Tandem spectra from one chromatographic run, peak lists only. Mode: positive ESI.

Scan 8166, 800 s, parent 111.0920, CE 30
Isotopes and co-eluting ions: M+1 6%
    111.0920[999]
    70.0654[223]

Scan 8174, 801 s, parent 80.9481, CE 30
    80.9480[999]
    65.9937[153]

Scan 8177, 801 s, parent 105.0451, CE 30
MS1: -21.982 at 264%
    71.1491[999]

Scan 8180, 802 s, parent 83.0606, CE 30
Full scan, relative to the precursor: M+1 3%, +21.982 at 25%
    83.0606[999]
    56.0500[26]

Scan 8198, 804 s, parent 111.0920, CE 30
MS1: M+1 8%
    111.0920[999]
    70.0653[218]

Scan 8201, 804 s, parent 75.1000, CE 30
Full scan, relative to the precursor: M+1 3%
    75.0999[999]

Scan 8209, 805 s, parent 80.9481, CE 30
    80.9481[999]
    79.1512[137]
    65.5623[129]
    61.2132[124]
    75.6561[111]
    74.4056[105]

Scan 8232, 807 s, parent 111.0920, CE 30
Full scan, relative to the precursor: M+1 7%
    111.0920[999]
    70.0654[226]

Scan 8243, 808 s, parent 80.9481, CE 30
    80.9482[999]
    54.0342[169]

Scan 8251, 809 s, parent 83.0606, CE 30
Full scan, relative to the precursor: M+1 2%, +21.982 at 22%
    83.0606[999]
    56.0498[23]

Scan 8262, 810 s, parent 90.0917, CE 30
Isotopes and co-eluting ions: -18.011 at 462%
    76.6465[999]

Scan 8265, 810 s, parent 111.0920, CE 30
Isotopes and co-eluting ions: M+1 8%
    111.0920[999]
    70.0654[201]

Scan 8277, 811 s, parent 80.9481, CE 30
    80.9481[999]
    54.0343[184]
    59.9203[174]

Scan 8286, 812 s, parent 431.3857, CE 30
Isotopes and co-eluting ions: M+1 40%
    95.0856[999]
    86.9360[581]
    93.4431[549]
    201.1685[545]
    175.4315[538]
    108.6735[526]

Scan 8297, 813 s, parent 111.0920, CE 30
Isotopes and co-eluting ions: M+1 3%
    111.0920[999]
    70.0654[223]

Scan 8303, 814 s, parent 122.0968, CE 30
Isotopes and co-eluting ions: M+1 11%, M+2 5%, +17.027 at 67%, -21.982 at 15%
    122.0968[999]
    79.0544[12]

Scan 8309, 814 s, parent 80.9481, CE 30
    80.9482[999]
    79.0546[207]
    63.9633[135]

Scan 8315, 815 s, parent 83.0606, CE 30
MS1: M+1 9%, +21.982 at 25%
    83.0606[999]
    56.0499[22]

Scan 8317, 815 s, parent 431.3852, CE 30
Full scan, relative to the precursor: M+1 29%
    81.0705[999]
    337.1131[952]
    73.0508[826]
    284.3488[806]

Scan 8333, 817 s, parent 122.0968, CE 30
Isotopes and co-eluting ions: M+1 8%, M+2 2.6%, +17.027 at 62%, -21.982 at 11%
    122.0968[999]
    79.0543[12]

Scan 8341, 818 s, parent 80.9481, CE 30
    80.9482[999]
    68.0271[195]
    50.9188[182]

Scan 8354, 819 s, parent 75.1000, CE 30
    75.0999[999]
    70.9953[7]

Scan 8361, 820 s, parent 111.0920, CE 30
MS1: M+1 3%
    111.0920[999]
    70.0654[222]

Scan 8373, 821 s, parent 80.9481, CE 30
    80.9479[999]
    73.0422[165]
    60.9567[164]

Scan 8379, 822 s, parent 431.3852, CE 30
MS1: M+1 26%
    202.7997[999]
    81.0700[751]
    104.9383[604]
    242.2343[553]

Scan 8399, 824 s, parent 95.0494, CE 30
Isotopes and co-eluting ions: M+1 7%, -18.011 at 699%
    95.0494[999]
    95.0856[154]

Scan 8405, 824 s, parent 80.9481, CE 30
    80.9480[999]
    54.0341[206]

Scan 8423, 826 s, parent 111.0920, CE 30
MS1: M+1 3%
    111.0920[999]
    70.0653[216]

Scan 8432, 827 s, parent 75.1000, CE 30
    75.0999[999]
    51.0156[8]

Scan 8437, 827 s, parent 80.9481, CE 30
    80.9482[999]
    81.0531[265]
    81.0703[223]
    81.0454[182]

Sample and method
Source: Homo sapiens
Mass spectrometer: Thermo Q Exactive Plus Orbitrap
Study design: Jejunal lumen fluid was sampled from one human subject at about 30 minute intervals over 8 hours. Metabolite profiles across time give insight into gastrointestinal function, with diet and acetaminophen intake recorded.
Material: jejunum lumen supernatant
Time: time point 19
Method: HILIC, positive mode
This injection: factor: Time point 19
Data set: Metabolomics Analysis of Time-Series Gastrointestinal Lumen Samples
